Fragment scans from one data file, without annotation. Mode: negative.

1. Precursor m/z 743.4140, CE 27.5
mz,intensity
51.984,14
61.988,72
78.959,61
152.996,48
211.134,44
253.216,25
254.220,22
255.233,28
277.217,100
278.220,44
279.234,32
411.820,19
505.261,18
506.183,18
506.259,54
507.262,77
573.659,16

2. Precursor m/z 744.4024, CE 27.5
mz,intensity
61.988,100

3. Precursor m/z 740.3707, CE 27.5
mz,intensity
61.988,100

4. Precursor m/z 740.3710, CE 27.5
mz,intensity
61.988,100

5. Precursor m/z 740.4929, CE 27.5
mz,intensity
61.988,100

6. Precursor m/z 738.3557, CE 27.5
mz,intensity
61.988,100

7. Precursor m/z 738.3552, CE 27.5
mz,intensity
61.988,100

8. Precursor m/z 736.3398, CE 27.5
mz,intensity
61.988,100

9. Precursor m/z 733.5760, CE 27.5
mz,intensity
61.988,4
143.987,4
277.217,49
278.220,7
393.399,4
455.353,100
456.357,16
459.416,4

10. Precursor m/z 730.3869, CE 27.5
mz,intensity
61.988,100

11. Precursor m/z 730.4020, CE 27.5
mz,intensity
61.988,100

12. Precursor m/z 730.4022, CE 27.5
mz,intensity
61.988,100

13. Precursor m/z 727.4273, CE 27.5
mz,intensity
59.014,19
171.103,80
172.106,5
235.082,4
253.092,8
277.217,100
278.220,11

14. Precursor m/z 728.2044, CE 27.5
mz,intensity
61.988,100
166.027,9
181.051,14
417.155,32
418.158,4

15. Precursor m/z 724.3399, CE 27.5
mz,intensity
61.988,100

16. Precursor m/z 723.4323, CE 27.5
mz,intensity
83.050,4
163.113,3
209.118,100
210.121,7
227.129,11
253.093,8
277.217,51
278.220,6

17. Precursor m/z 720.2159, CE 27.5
mz,intensity
61.988,100

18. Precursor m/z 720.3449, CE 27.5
mz,intensity
61.988,100

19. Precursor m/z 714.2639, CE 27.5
mz,intensity
61.988,100
255.233,3

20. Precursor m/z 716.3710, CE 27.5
mz,intensity
61.988,100

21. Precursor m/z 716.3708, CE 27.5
mz,intensity
61.988,100

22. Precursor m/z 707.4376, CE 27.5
mz,intensity
183.139,6
211.134,100
212.138,5
253.093,7
277.217,56
278.220,5
279.233,4
447.222,4

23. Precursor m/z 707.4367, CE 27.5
mz,intensity
71.014,3
183.139,7
211.134,100
212.138,6
253.093,8
277.217,59
278.221,7
447.223,3

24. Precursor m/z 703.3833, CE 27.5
mz,intensity
61.988,100
78.959,46
94.965,17
99.009,21
167.901,19
171.102,31
255.234,55
277.217,27
547.600,19
593.839,19
680.178,23

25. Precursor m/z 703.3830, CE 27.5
mz,intensity
52.985,31
61.988,100
78.959,30
125.043,31
422.384,30
503.359,34

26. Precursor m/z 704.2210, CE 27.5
mz,intensity
61.988,100

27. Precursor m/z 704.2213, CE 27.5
mz,intensity
61.988,100

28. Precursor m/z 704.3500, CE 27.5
mz,intensity
61.988,100

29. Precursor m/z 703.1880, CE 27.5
mz,intensity
72.993,5
105.019,100
147.045,8
295.097,12

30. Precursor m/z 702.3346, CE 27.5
mz,intensity
61.988,100

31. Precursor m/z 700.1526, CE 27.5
mz,intensity
59.014,7
61.988,100

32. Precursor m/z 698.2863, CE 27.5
mz,intensity
61.988,100

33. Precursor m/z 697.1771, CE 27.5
mz,intensity
59.014,100

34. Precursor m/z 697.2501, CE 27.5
mz,intensity
121.030,100
122.033,3
371.149,5
493.187,19

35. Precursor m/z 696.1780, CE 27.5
mz,intensity
59.014,5
61.988,77
71.014,4
87.009,3
96.993,5
127.004,3
147.045,8
211.024,6
233.097,18
277.087,5
295.097,100
296.101,10
565.135,3

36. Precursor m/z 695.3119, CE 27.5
mz,intensity
59.014,100
78.959,14
695.312,50

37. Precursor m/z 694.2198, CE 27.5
mz,intensity
59.014,15
61.988,100

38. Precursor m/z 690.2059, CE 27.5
mz,intensity
61.988,9
481.150,6
495.168,12
551.194,30
552.197,9
572.154,4
595.183,4
627.210,100
628.212,29
630.214,6

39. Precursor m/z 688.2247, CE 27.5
mz,intensity
61.988,100
295.097,4

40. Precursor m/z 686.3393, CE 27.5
mz,intensity
61.988,100

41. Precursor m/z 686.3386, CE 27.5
mz,intensity
61.988,100
279.233,3

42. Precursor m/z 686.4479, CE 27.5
mz,intensity
61.988,100
255.232,4
279.233,8
280.236,7

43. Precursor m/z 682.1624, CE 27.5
mz,intensity
61.988,100
255.030,3
283.025,8
285.040,10
431.098,4
619.166,11

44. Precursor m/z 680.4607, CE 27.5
mz,intensity
61.988,100

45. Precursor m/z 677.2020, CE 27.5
mz,intensity
59.014,4
61.988,7
208.160,3
229.990,3
480.138,4
481.152,17
482.153,4
495.170,6
540.157,5
555.113,4
555.190,36
556.195,7
572.153,10
573.160,3
641.225,29
642.227,5
677.201,100

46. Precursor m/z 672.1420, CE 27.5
mz,intensity
61.988,19
151.004,8
243.030,3
271.025,33
299.020,63
300.026,12
301.035,50
302.039,5
447.094,7
462.080,15
463.088,10
609.146,100
610.149,15

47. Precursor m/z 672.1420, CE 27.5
mz,intensity
61.988,10
151.004,4
271.025,37
272.029,3
299.020,75
300.026,11
301.035,33
446.085,25
447.091,14
463.087,7
609.146,100
610.150,14

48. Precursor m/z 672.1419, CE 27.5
mz,intensity
61.988,21
151.004,6
271.025,33
285.040,3
299.019,64
300.025,10
301.035,46
302.039,4
447.092,8
462.080,15
463.086,9
609.146,100
610.150,13

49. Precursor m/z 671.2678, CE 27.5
mz,intensity
59.014,4
61.988,12
78.959,8
132.078,4
152.997,5
227.163,4
251.138,4
255.234,7
262.887,4
278.754,4
279.233,5
671.268,100

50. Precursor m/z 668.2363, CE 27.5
mz,intensity
61.988,100
171.102,4

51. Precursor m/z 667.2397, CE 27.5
mz,intensity
121.030,100
122.033,3
341.139,4
463.176,20

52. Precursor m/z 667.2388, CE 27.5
mz,intensity
59.014,11
61.988,3
121.030,100
122.033,3
341.138,3
463.177,17

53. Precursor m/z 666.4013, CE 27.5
mz,intensity
61.988,100
603.405,8

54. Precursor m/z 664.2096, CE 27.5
mz,intensity
61.988,100

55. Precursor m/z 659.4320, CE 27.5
mz,intensity
59.014,100
61.988,3

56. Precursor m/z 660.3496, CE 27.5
mz,intensity
59.014,100
141.017,79
279.233,5
504.312,3

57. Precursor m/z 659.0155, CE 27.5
mz,intensity
59.014,62
174.992,24
192.958,7
201.025,15
217.003,100
218.006,3
359.015,29
360.016,3
374.992,50
517.004,7

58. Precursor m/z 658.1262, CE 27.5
mz,intensity
61.988,49
75.009,4
151.004,5
243.030,7
255.030,20
256.034,4
271.025,45
272.029,5
283.025,4
284.028,4
285.038,4
300.027,100
301.033,13
595.131,88
596.135,14

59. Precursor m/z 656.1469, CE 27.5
mz,intensity
61.988,100
255.030,3
283.025,8
285.040,13
593.151,11

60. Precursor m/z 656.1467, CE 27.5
mz,intensity
59.014,5
61.988,49
75.009,4
185.061,3
187.040,3
227.035,8
229.050,15
255.030,7
257.046,8
284.033,6
285.040,100
286.044,7
537.328,9
538.330,7
593.151,70
594.155,9

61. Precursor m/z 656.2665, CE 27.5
mz,intensity
61.988,11
78.959,59
96.969,11
152.996,50
241.012,30
255.233,57
256.237,6
315.048,8
571.289,100
572.292,12

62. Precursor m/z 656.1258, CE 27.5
mz,intensity
59.014,4
61.988,100
121.030,21
209.045,15
211.133,7
593.140,14

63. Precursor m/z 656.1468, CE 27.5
mz,intensity
61.988,18
151.003,4
255.029,4
271.025,33
272.029,3
299.020,61
300.025,9
301.035,54
302.039,4
446.086,21
447.093,20
593.151,100
594.154,16

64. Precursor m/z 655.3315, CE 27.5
mz,intensity
59.014,100
61.988,9
141.017,58
339.000,3
535.274,3

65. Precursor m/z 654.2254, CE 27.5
mz,intensity
59.014,6
61.988,100
71.014,3
89.024,4
179.056,3
187.113,3
205.123,4
249.113,5
411.165,3
429.176,9
591.229,4

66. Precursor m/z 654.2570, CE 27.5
mz,intensity
61.988,100

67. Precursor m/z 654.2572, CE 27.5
mz,intensity
61.988,100

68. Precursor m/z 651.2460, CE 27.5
mz,intensity
61.988,6
419.151,2
433.170,3
447.146,6
461.163,5
462.169,8
463.174,3
476.186,7
477.191,7
520.174,5
521.182,6
535.200,16
536.202,4
564.202,3
565.210,8
622.242,21
623.249,8
651.245,100

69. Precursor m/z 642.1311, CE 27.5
mz,intensity
61.988,15
151.003,3
271.025,34
299.020,72
300.025,11
301.035,21
433.077,5
446.085,29
447.090,9
579.135,100
580.138,13

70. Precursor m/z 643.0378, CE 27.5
mz,intensity
59.014,94
61.988,4
157.035,5
174.992,23
201.025,59
202.027,4
217.003,100
218.006,4
343.037,15
359.015,72
360.016,8
501.026,6

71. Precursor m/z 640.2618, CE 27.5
mz,intensity
61.988,9
71.014,5
78.986,4
79.957,7
80.965,47
94.981,12
134.976,4
148.991,5
152.986,6
164.986,8
225.008,13
299.043,4
555.284,100
556.287,14
640.258,5

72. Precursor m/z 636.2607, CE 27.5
mz,intensity
73.029,7
99.926,9
116.929,100
116.973,6
117.019,15
117.929,4

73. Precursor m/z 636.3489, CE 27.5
mz,intensity
59.014,100
61.988,3
141.017,75
480.309,4

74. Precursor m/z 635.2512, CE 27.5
mz,intensity
61.988,2
73.029,4
99.926,5
114.934,2
116.929,67
116.972,6
117.019,7
473.199,3
474.170,4
475.177,16
476.179,3
489.191,3
533.182,12
577.266,3
635.251,100

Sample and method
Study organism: Euonymus alatus
MS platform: Q Exactive
Data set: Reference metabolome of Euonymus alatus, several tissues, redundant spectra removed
